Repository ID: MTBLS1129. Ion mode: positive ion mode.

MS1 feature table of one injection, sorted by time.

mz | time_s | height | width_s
290.074 | 257 | 1.1e4 | 3
206.070 | 257 | 4.0e3 | 3
177.951 | 257 | 6.1e3 | 78
217.578 | 257 | 4.6e3 | 2
202.216 | 257 | 9.4e3 | 2
282.903 | 258 | 4.1e3 | 8
255.945 | 258 | 1.3e4 | 2
758.572 | 259 | 5.1e3 | 7
126.991 | 260 | 6.3e3 | 7
290.945 | 260 | 5.2e3 | 53
262.236 | 260 | 1.5e4 | 2
199.183 | 261 | 2.0e4 | 3
760.583 | 261 | 6.2e3 | 10
237.002 | 261 | 6.1e3 | 6
236.999 | 262 | 5.9e3 | 3
90.526 | 262 | 5.0e3 | 124
219.896 | 262 | 4.0e3 | 12
167.548 | 262 | 4.4e3 | 26
432.309 | 263 | 4.4e3 | 2
412.281 | 263 | 8.8e3 | 2
430.296 | 263 | 7.2e3 | 2
252.636 | 263 | 5.4e3 | 3
414.296 | 263 | 4.7e3 | 4
282.903 | 263 | 4.2e3 | 8
758.568 | 264 | 5.0e3 | 32
163.075 | 264 | 4.9e3 | 3
323.083 | 264 | 4.0e3 | 3
245.135 | 264 | 6.1e3 | 2
246.151 | 264 | 2.7e4 | 4
229.139 | 264 | 4.8e3 | 4
216.098 | 265 | 6.8e3 | 2
210.184 | 266 | 4.9e3 | 3
257.975 | 266 | 4.1e3 | 6
255.945 | 267 | 1.4e4 | 4
169.045 | 268 | 4.0e3 | 18
255.942 | 269 | 1.5e4 | 6
90.526 | 269 | 4.5e3 | 2
218.148 | 270 | 6.6e3 | 10
147.034 | 270 | 5.5e3 | 29
362.886 | 271 | 3.0e4 | 2
88.951 | 271 | 2.9e4 | 2
241.977 | 271 | 2.4e4 | 2
188.918 | 271 | 1.6e4 | 2
318.876 | 271 | 1.2e4 | 2
231.907 | 271 | 1.1e4 | 206
101.949 | 271 | 1.1e4 | 160
151.034 | 271 | 1.0e4 | 188
100.111 | 271 | 7.8e3 | 1
280.093 | 271 | 7.0e3 | 2
192.939 | 271 | 6.6e3 | 2
77.037 | 271 | 5.6e3 | 2
259.988 | 271 | 4.1e3 | 2
165.045 | 272 | 7.6e3 | 61
353.144 | 272 | 4.2e3 | 3
257.975 | 272 | 4.0e3 | 13
181.122 | 272 | 4.9e3 | 3
282.907 | 273 | 4.0e3 | 4
557.221 | 274 | 7.4e3 | 2
144.981 | 276 | 4.2e3 | 38
287.173 | 276 | 1.1e4 | 3
367.135 | 277 | 7.8e3 | 3
760.581 | 277 | 5.8e3 | 14
219.899 | 278 | 4.4e3 | 3
126.990 | 278 | 6.4e3 | 7
104.008 | 279 | 4.4e3 | 162
261.110 | 279 | 4.1e3 | 6
250.177 | 279 | 1.4e4 | 7
218.151 | 279 | 6.2e3 | 4
90.526 | 279 | 5.4e3 | 3
279.092 | 280 | 1.2e4 | 22
272.933 | 280 | 1.0e4 | 12
256.954 | 280 | 4.5e3 | 36
255.942 | 280 | 1.3e4 | 11
301.073 | 280 | 5.4e3 | 119
219.896 | 280 | 4.4e3 | 3
218.974 | 280 | 4.1e3 | 20
134.117 | 281 | 6.5e3 | 195
271.188 | 282 | 1.4e4 | 3
282.903 | 282 | 4.1e3 | 6
225.195 | 283 | 2.2e4 | 3
156.041 | 283 | 1.1e4 | 263
272.933 | 283 | 1.0e4 | 5
223.063 | 283 | 4.1e3 | 3
292.153 | 284 | 2.4e4 | 2
260.166 | 284 | 5.3e3 | 2
257.975 | 284 | 4.3e3 | 47
218.148 | 284 | 5.9e3 | 3
215.092 | 285 | 6.4e3 | 80
147.034 | 285 | 6.0e3 | 48
167.549 | 285 | 4.9e3 | 101
494.315 | 285 | 4.6e3 | 2
236.999 | 285 | 7.0e3 | 24
229.139 | 285 | 4.2e3 | 28
282.903 | 285 | 4.0e3 | 3
218.151 | 286 | 6.4e3 | 4
165.046 | 286 | 7.6e3 | 84
760.582 | 286 | 5.8e3 | 37
359.286 | 286 | 4.8e3 | 2
255.942 | 287 | 1.4e4 | 7
260.169 | 287 | 8.2e3 | 3
260.166 | 288 | 8.4e3 | 3
219.899 | 288 | 4.8e3 | 2
282.907 | 288 | 4.1e3 | 3
130.966 | 289 | 3.2e4 | 177
82.014 | 290 | 7.5e3 | 262
218.151 | 290 | 6.8e3 | 2
208.943 | 291 | 6.9e3 | 180
309.128 | 291 | 5.9e3 | 3
365.281 | 291 | 5.2e3 | 3
240.232 | 292 | 5.2e3 | 3
343.292 | 292 | 4.3e3 | 2
255.157 | 292 | 5.0e3 | 4
219.896 | 292 | 4.2e3 | 5
272.933 | 294 | 1.0e4 | 10
350.138 | 294 | 4.3e3 | 2
415.298 | 294 | 4.6e3 | 3
237.002 | 294 | 5.7e3 | 3
282.907 | 295 | 4.2e3 | 10
230.246 | 295 | 3.1e4 | 3
758.564 | 295 | 4.3e3 | 3
218.148 | 295 | 6.4e3 | 3
491.235 | 295 | 4.3e3 | 3
538.254 | 296 | 8.1e3 | 2
219.899 | 297 | 4.0e3 | 4
236.999 | 297 | 5.8e3 | 4
344.220 | 298 | 1.2e4 | 3
255.942 | 299 | 1.4e4 | 8
288.287 | 299 | 6.7e3 | 2
385.307 | 299 | 6.4e3 | 2
149.022 | 299 | 4.0e3 | 2
219.896 | 299 | 4.2e3 | 3
218.151 | 299 | 6.4e3 | 10
362.887 | 301 | 2.7e4 | 2
88.951 | 301 | 2.5e4 | 2
241.978 | 301 | 2.3e4 | 1
316.054 | 301 | 1.5e4 | 2
188.918 | 301 | 1.4e4 | 2
318.877 | 301 | 1.2e4 | 2
316.929 | 301 | 7.8e3 | 2
100.111 | 301 | 6.6e3 | 1
192.939 | 301 | 6.1e3 | 1
77.037 | 301 | 4.9e3 | 1
259.989 | 301 | 4.7e3 | 2
375.209 | 301 | 4.4e3 | 2
167.012 | 301 | 1.9e4 | 260
255.945 | 301 | 1.6e4 | 19
158.960 | 301 | 1.2e4 | 163
272.933 | 301 | 1.1e4 | 12
414.297 | 301 | 8.3e3 | 3
90.506 | 301 | 6.0e3 | 14
254.246 | 301 | 5.5e3 | 3
239.966 | 302 | 1.1e4 | 100
229.139 | 302 | 4.1e3 | 10
200.237 | 303 | 9.9e3 | 3
282.903 | 303 | 4.2e3 | 10
219.896 | 304 | 4.2e3 | 3
288.291 | 305 | 2.6e4 | 3
443.236 | 305 | 4.6e3 | 3
282.907 | 306 | 4.3e3 | 3
229.142 | 306 | 4.1e3 | 3
318.104 | 306 | 8.5e3 | 3
215.158 | 306 | 1.9e4 | 2
491.228 | 306 | 1.5e4 | 2
535.203 | 306 | 9.1e3 | 2
256.954 | 306 | 4.0e3 | 10
537.203 | 307 | 8.7e3 | 3
218.151 | 308 | 6.5e3 | 8
254.249 | 309 | 8.4e3 | 3
126.990 | 309 | 6.3e3 | 10
214.251 | 309 | 9.7e3 | 3
282.903 | 309 | 4.4e3 | 5
236.999 | 309 | 5.8e3 | 15
219.896 | 309 | 4.2e3 | 6
329.005 | 310 | 4.1e3 | 4
327.006 | 310 | 4.1e3 | 4
348.989 | 310 | 8.4e3 | 4
350.988 | 310 | 7.9e3 | 4
256.299 | 311 | 7.4e3 | 3
230.246 | 312 | 3.2e4 | 3
228.267 | 312 | 7.2e3 | 3
369.355 | 312 | 4.3e3 | 3
758.567 | 313 | 4.8e3 | 25
255.942 | 313 | 1.3e4 | 3
369.349 | 315 | 4.6e3 | 14
256.954 | 316 | 4.1e3 | 18
238.216 | 316 | 6.6e3 | 4
126.993 | 317 | 5.8e3 | 6
126.989 | 317 | 6.2e3 | 17
218.148 | 317 | 5.7e3 | 5
282.907 | 317 | 4.4e3 | 2
280.263 | 319 | 1.1e4 | 3
236.999 | 319 | 5.7e3 | 8
174.127 | 319 | 7.2e3 | 3
237.002 | 319 | 5.1e3 | 3
324.234 | 320 | 6.4e3 | 3
209.188 | 321 | 4.5e3 | 4
282.903 | 321 | 4.3e3 | 3
580.283 | 321 | 5.8e3 | 2
218.151 | 321 | 5.9e3 | 6
168.028 | 322 | 5.2e3 | 3
758.563 | 322 | 5.0e3 | 9
73.531 | 323 | 5.4e3 | 190
255.942 | 323 | 1.2e4 | 6
215.092 | 323 | 6.2e3 | 17
453.167 | 325 | 7.7e3 | 3
437.193 | 325 | 2.4e4 | 3
415.212 | 325 | 8.0e3 | 3
268.261 | 325 | 4.7e3 | 3
429.368 | 326 | 2.6e4 | 3
346.197 | 327 | 1.9e4 | 3
159.076 | 327 | 9.3e3 | 3
325.138 | 327 | 9.1e3 | 3
307.127 | 327 | 8.4e3 | 3
482.324 | 327 | 6.2e3 | 3
521.217 | 327 | 5.5e3 | 3
459.632 | 327 | 5.0e3 | 2
282.907 | 327 | 4.3e3 | 10
236.999 | 328 | 5.4e3 | 3
168.028 | 328 | 4.4e3 | 2
288.197 | 328 | 2.2e4 | 3
215.092 | 329 | 5.9e3 | 9
293.208 | 330 | 8.1e3 | 5
468.308 | 330 | 7.3e3 | 3
337.232 | 330 | 5.7e3 | 4
168.024 | 330 | 4.5e3 | 11
457.230 | 330 | 1.2e4 | 3
88.951 | 331 | 2.6e4 | 1
188.918 | 331 | 1.5e4 | 2
316.053 | 331 | 1.3e4 | 2
318.876 | 331 | 1.2e4 | 1
192.938 | 331 | 5.3e3 | 2
212.072 | 331 | 4.1e3 | 2
81.520 | 331 | 2.5e4 | 165
255.945 | 331 | 1.5e4 | 2
539.209 | 331 | 1.2e4 | 3
272.933 | 331 | 9.9e3 | 26
125.082 | 331 | 4.4e3 | 16
318.300 | 332 | 1.6e4 | 3
218.148 | 332 | 5.7e3 | 3
459.377 | 332 | 8.2e3 | 3
531.270 | 333 | 4.1e3 | 2
272.200 | 333 | 6.5e3 | 3
490.290 | 333 | 5.4e3 | 2
282.907 | 333 | 4.5e3 | 3
490.283 | 334 | 6.3e3 | 3
605.548 | 334 | 4.9e3 | 63
518.323 | 334 | 4.1e3 | 3
288.200 | 335 | 3.2e4 | 3
289.198 | 335 | 5.1e3 | 3
455.386 | 335 | 9.1e3 | 3
758.562 | 335 | 5.0e3 | 1
508.244 | 335 | 4.3e3 | 3
236.999 | 335 | 5.6e3 | 10
282.903 | 336 | 4.3e3 | 3
382.315 | 337 | 1.5e4 | 3
255.942 | 337 | 1.2e4 | 8
758.571 | 337 | 5.0e3 | 2
175.132 | 337 | 7.1e3 | 3
149.059 | 337 | 5.2e3 | 3
321.131 | 337 | 4.9e3 | 4
490.291 | 337 | 6.0e3 | 3
104.106 | 338 | 2.0e4 | 6
253.633 | 338 | 1.7e4 | 2
552.256 | 338 | 4.1e3 | 2
147.034 | 338 | 5.2e3 | 18
263.201 | 338 | 3.1e4 | 3
229.139 | 338 | 4.2e3 | 11
350.254 | 339 | 5.0e3 | 6
255.945 | 340 | 1.1e4 | 2
278.641 | 340 | 1.0e4 | 3
278.638 | 340 | 1.1e4 | 2
450.290 | 341 | 1.9e4 | 3
228.267 | 341 | 7.1e3 | 3
542.323 | 341 | 6.8e3 | 3
495.324 | 341 | 6.6e3 | 3
218.148 | 341 | 5.0e3 | 4
282.903 | 341 | 4.1e3 | 4
272.933 | 341 | 9.0e3 | 26
605.553 | 342 | 4.5e3 | 4
256.954 | 342 | 4.1e3 | 33
241.178 | 342 | 4.0e3 | 3
300.288 | 342 | 1.9e4 | 3
255.945 | 342 | 1.2e4 | 5
322.271 | 342 | 9.4e3 | 3
241.175 | 342 | 4.0e3 | 3
126.991 | 343 | 6.2e3 | 10
252.269 | 343 | 4.8e3 | 3
236.999 | 343 | 5.7e3 | 13
218.151 | 344 | 5.0e3 | 14
289.143 | 344 | 2.5e4 | 3
282.907 | 344 | 4.1e3 | 7
149.059 | 344 | 4.5e3 | 2
416.337 | 345 | 1.3e4 | 3
445.340 | 346 | 4.3e3 | 4
242.282 | 346 | 5.6e3 | 2
217.104 | 346 | 4.1e3 | 3
452.276 | 346 | 2.1e4 | 3
325.201 | 347 | 7.9e3 | 3
147.034 | 347 | 4.6e3 | 8
126.988 | 347 | 5.0e3 | 2
578.276 | 348 | 1.7e4 | 4
372.309 | 348 | 1.4e4 | 3
308.615 | 348 | 9.6e3 | 5
275.644 | 348 | 6.1e3 | 9
517.307 | 348 | 5.8e3 | 3
516.305 | 348 | 2.6e4 | 4
494.549 | 348 | 1.5e4 | 3
258.278 | 348 | 1.0e4 | 3
258.650 | 348 | 6.5e3 | 5
304.300 | 348 | 1.6e4 | 3
595.266 | 348 | 5.4e3 | 5
300.626 | 348 | 4.5e3 | 4
552.264 | 349 | 7.0e3 | 3
432.419 | 349 | 4.4e3 | 3
126.990 | 349 | 5.3e3 | 15
255.193 | 350 | 1.4e4 | 3
482.324 | 350 | 1.1e4 | 3
256.299 | 350 | 7.9e3 | 3
168.026 | 350 | 4.6e3 | 12
125.085 | 350 | 4.2e3 | 15
450.290 | 351 | 9.1e3 | 3
284.295 | 351 | 1.7e4 | 3
343.244 | 351 | 1.7e4 | 3
511.159 | 351 | 1.6e4 | 3
321.265 | 351 | 9.2e3 | 2
527.130 | 351 | 9.1e3 | 4
325.199 | 352 | 9.3e3 | 3
321.261 | 352 | 9.0e3 | 3
415.352 | 352 | 1.2e4 | 3
218.148 | 352 | 4.2e3 | 3
478.295 | 353 | 1.1e4 | 3
337.270 | 353 | 5.9e3 | 3
267.143 | 354 | 1.5e4 | 6
502.292 | 354 | 9.5e3 | 8
494.549 | 354 | 8.8e3 | 3
542.320 | 354 | 2.5e4 | 3
604.290 | 354 | 1.1e4 | 3
271.656 | 354 | 7.4e3 | 3
520.570 | 354 | 7.4e3 | 2
319.194 | 354 | 6.1e3 | 3
517.307 | 354 | 5.7e3 | 6
321.625 | 355 | 7.5e3 | 3
240.099 | 355 | 6.7e3 | 3
621.284 | 355 | 5.5e3 | 4
758.567 | 355 | 5.3e3 | 17
544.341 | 355 | 2.3e4 | 3
291.650 | 355 | 7.8e3 | 3
442.354 | 355 | 6.2e3 | 3
232.930 | 355 | 6.1e3 | 3
291.197 | 356 | 6.4e3 | 4
440.276 | 356 | 4.4e3 | 3
225.911 | 356 | 4.4e3 | 12
215.092 | 357 | 5.8e3 | 40
761.593 | 357 | 4.5e3 | 2
483.324 | 357 | 3.1e4 | 3
260.641 | 357 | 2.8e4 | 3
504.305 | 357 | 1.2e4 | 4
255.945 | 357 | 1.1e4 | 13
147.034 | 357 | 4.2e3 | 15
398.325 | 358 | 7.8e3 | 4
371.263 | 358 | 4.5e3 | 17
526.293 | 358 | 1.3e4 | 3
229.142 | 358 | 4.0e3 | 3
267.143 | 358 | 5.1e3 | 4
303.646 | 359 | 2.0e4 | 4
302.215 | 359 | 6.1e3 | 4
457.400 | 359 | 1.0e4 | 3
314.305 | 359 | 4.9e3 | 3
761.585 | 359 | 4.0e3 | 14
473.197 | 360 | 2.0e4 | 3
258.623 | 360 | 1.4e4 | 3
500.274 | 360 | 1.4e4 | 4
516.238 | 360 | 1.1e4 | 1
503.296 | 360 | 9.1e3 | 3
460.280 | 360 | 8.7e3 | 3
497.199 | 360 | 4.6e3 | 3
590.319 | 360 | 1.1e4 | 4
337.271 | 360 | 9.4e3 | 3
455.184 | 360 | 7.2e3 | 4
188.918 | 361 | 1.5e4 | 2
318.875 | 361 | 1.0e4 | 1
317.108 | 361 | 9.0e3 | 2
100.109 | 361 | 5.0e3 | 1
291.650 | 361 | 3.2e4 | 4
566.322 | 361 | 2.8e4 | 3
483.249 | 361 | 2.8e4 | 3
542.558 | 361 | 2.5e4 | 2
703.572 | 361 | 5.7e3 | 22
619.255 | 361 | 4.6e3 | 4
610.299 | 361 | 4.3e3 | 3
518.797 | 361 | 4.0e3 | 3
621.281 | 361 | 2.9e4 | 3
627.295 | 361 | 2.0e4 | 3
313.635 | 361 | 1.6e4 | 4
521.990 | 361 | 1.4e4 | 2
330.116 | 361 | 1.4e4 | 3
459.355 | 361 | 1.4e4 | 4
588.313 | 361 | 1.1e4 | 4
551.312 | 361 | 1.1e4 | 2
184.073 | 361 | 1.0e4 | 2
